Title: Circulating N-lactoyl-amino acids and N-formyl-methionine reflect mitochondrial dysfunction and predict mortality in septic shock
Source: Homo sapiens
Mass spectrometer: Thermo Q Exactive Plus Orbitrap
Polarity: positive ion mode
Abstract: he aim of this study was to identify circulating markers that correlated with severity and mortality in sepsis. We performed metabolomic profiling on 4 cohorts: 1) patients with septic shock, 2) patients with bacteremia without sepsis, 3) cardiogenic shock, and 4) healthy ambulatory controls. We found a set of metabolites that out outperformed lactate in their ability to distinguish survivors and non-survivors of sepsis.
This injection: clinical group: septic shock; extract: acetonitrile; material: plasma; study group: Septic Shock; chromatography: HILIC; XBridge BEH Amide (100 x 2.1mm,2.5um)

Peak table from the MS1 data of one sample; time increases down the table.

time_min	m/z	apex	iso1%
1.90	271.151	1.3e5	-
1.90	188.092	1.1e5	-
1.90	157.975	1.1e5	-
1.90	157.134	9.9e4	-
1.90	849.773	9.2e4	-
1.90	337.142	9.0e4	-
1.90	371.299	8.4e4	-
1.90	126.012	7.2e4	-
1.90	116.107	6.8e4	-
1.90	196.144	5.6e4	-
1.90	906.838	5.2e4	-
1.90	321.229	5.0e4	-
1.90	328.232	4.9e4	-
1.90	889.797	4.8e4	-
1.90	596.275	4.7e4	-
1.90	82.053	4.7e4	-
1.92	235.080	2.4e5	-
1.92	142.086	1.4e5	-
1.92	173.071	1.0e5	-
1.92	324.171	9.1e4	-
1.92	135.080	7.7e4	-
1.92	251.054	7.3e4	-
1.92	159.970	5.4e4	-
1.92	93.021	5.0e4	-
1.92	570.355	4.7e4	-
1.92	941.826	4.6e4	-
1.94	188.128	7.6e4	-
1.94	207.055	6.4e4	-
1.96	239.149	3.4e5	-
1.96	225.069	3.0e5	-
1.96	223.054	1.7e5	-
1.96	158.060	1.6e5	-
1.96	132.044	1.2e5	-
1.96	161.018	7.7e4	-
1.96	184.170	6.1e4	-
1.96	76.076	5.7e4	-
1.96	284.207	4.8e4	-
1.96	303.134	4.5e4	-
1.98	195.123	4.9e5	8
1.98	283.175	1.4e5	-
1.98	270.127	5.9e4	-
2.00	344.228	5.0e5	16
2.00	185.118	1.9e5	-
2.00	256.175	1.4e5	-
2.00	240.180	7.4e4	-
2.00	185.116	6.4e4	-
2.02	388.254	5.7e5	18
2.02	300.202	3.2e5	13
2.02	227.175	1.2e5	-
2.02	917.827	1.0e5	56
2.02	239.077	7.1e4	-
2.02	147.055	6.2e4	-
2.02	392.288	4.7e4	-
2.04	230.186	6.7e5	11
2.04	174.113	2.1e5	-
2.04	258.218	1.8e5	-
2.04	298.097	1.7e5	-
2.04	168.123	1.4e5	-
2.04	171.113	9.8e4	-
2.04	289.248	9.5e4	-
2.04	196.154	8.7e4	-
2.04	89.060	7.4e4	-
2.04	327.202	7.3e4	-
2.04	276.175	5.2e4	-
2.04	168.066	4.6e4	-
2.06	243.182	1.1e6	12
2.06	125.107	9.4e5	8
2.06	207.110	8.0e5	9
2.06	564.359	5.4e5	29
2.06	476.306	5.4e5	25
2.06	151.097	5.3e5	-
2.06	143.118	5.0e5	-
2.06	432.280	4.9e5	18
2.06	244.191	3.4e5	18
2.06	186.126	2.7e5	-
2.06	904.830	2.5e5	59
2.06	877.804	2.3e5	51
2.06	223.084	1.7e5	-
2.06	98.060	1.5e5	-
2.06	165.066	1.4e5	-
2.06	158.027	1.2e5	-
2.06	414.336	9.4e4	-
2.06	851.787	7.1e4	-
2.06	167.118	7.0e4	-
2.06	97.040	6.7e4	-
2.06	462.202	5.0e4	-
2.08	608.385	4.3e5	31
2.08	212.118	3.8e5	14
2.08	173.129	3.1e5	-
2.08	904.590	2.0e5	55
2.08	696.437	1.4e5	41
2.08	199.108	1.3e5	-
2.08	79.021	1.3e5	-
2.08	148.039	1.2e5	-
2.08	627.534	1.0e5	55
2.08	173.078	1.0e5	-
2.08	401.764	9.6e4	-
2.08	928.832	8.6e4	63
2.08	357.737	8.5e4	-
2.08	930.846	7.5e4	-
2.08	366.264	6.1e4	-
2.08	129.052	5.4e4	-
2.08	214.090	5.3e4	-
2.10	226.180	3.0e5	-
2.10	326.709	5.2e4	-
2.10	464.182	4.9e4	-
2.12	652.411	2.7e5	-
2.12	250.093	7.7e4	-
2.12	496.370	7.2e4	-
2.12	313.154	6.6e4	-
2.12	410.326	6.4e4	-
2.12	137.063	5.5e4	-
2.14	478.197	9.5e4	-
2.14	740.463	8.0e4	-
2.14	115.123	7.3e4	-
2.14	193.134	6.3e4	-
2.14	931.850	4.6e4	-
2.16	195.113	2.5e5	-
2.16	134.060	5.8e4	-
2.16	167.081	5.1e4	-
2.18	75.055	8.7e5	-
2.18	104.071	8.2e5	4
2.18	123.047	3.9e5	-
2.18	379.249	2.1e5	41
2.18	578.245	1.7e5	-
2.18	335.222	1.5e5	28
2.18	423.275	1.3e5	-
2.18	242.166	1.2e5	-
2.18	308.205	1.1e5	-
2.18	105.037	1.1e5	-
2.18	653.414	1.0e5	-
2.18	223.152	9.9e4	-
2.18	599.285	6.6e4	-
2.18	357.280	5.6e4	-
2.18	135.047	5.6e4	-
2.18	880.589	5.2e4	-
2.18	467.301	5.2e4	-
2.18	73.076	5.0e4	-
2.18	659.290	4.9e4	-
2.18	87.044	4.7e4	-
2.20	194.104	5.9e5	8
2.20	164.074	4.8e5	8
2.20	357.235	2.7e5	-
2.20	428.069	2.4e5	21
2.20	568.339	1.5e5	31
2.20	124.897	1.2e5	-
2.20	149.063	9.4e4	-
2.20	240.147	7.9e4	-
2.20	239.139	5.5e4	-
2.20	176.058	5.2e4	-
2.20	225.061	4.9e4	-
2.20	206.067	4.7e4	-
2.20	103.075	4.5e4	-
2.22	240.155	2.0e5	-
2.22	153.059	1.9e5	-
2.22	159.117	1.5e5	-
2.22	126.895	1.0e5	-
2.22	153.058	7.6e4	-
2.22	245.115	4.6e4	-
2.24	222.149	7.1e5	-
2.24	167.074	5.8e5	-
2.24	546.355	3.5e5	-
2.24	401.262	1.6e5	-
2.24	163.075	1.2e5	-
2.24	445.288	7.8e4	50
2.24	281.186	7.6e4	-
2.24	333.144	6.8e4	-
2.24	472.364	5.6e4	-
2.24	331.267	5.3e4	-
2.24	112.076	5.1e4	-
2.26	268.191	9.0e5	17
2.26	307.201	5.7e5	-
2.26	545.343	3.4e5	-
2.26	154.063	2.2e5	-
2.26	658.287	1.1e5	-
2.26	113.071	8.2e4	-
2.26	412.305	7.8e4	-
2.26	317.150	6.7e4	-
2.26	278.154	6.3e4	-
2.26	117.070	5.7e4	-
2.26	209.117	4.9e4	-
2.26	502.260	4.7e4	-
2.28	169.097	1.2e6	9
2.28	498.346	1.1e6	14
2.28	328.248	9.2e5	-
2.28	130.159	5.8e5	10
2.28	464.283	5.6e5	36
2.28	154.086	2.1e5	-
2.28	365.255	1.1e5	-
2.28	123.092	8.7e4	-
2.28	318.254	8.5e4	-
2.28	438.298	7.3e4	-
2.28	295.122	7.3e4	-
2.28	211.108	7.0e4	-
2.28	341.252	7.0e4	-
2.28	511.359	6.6e4	-
2.28	563.323	5.3e4	-
2.28	469.312	5.1e4	-
2.28	508.340	4.9e4	-
2.28	127.050	4.6e4	-
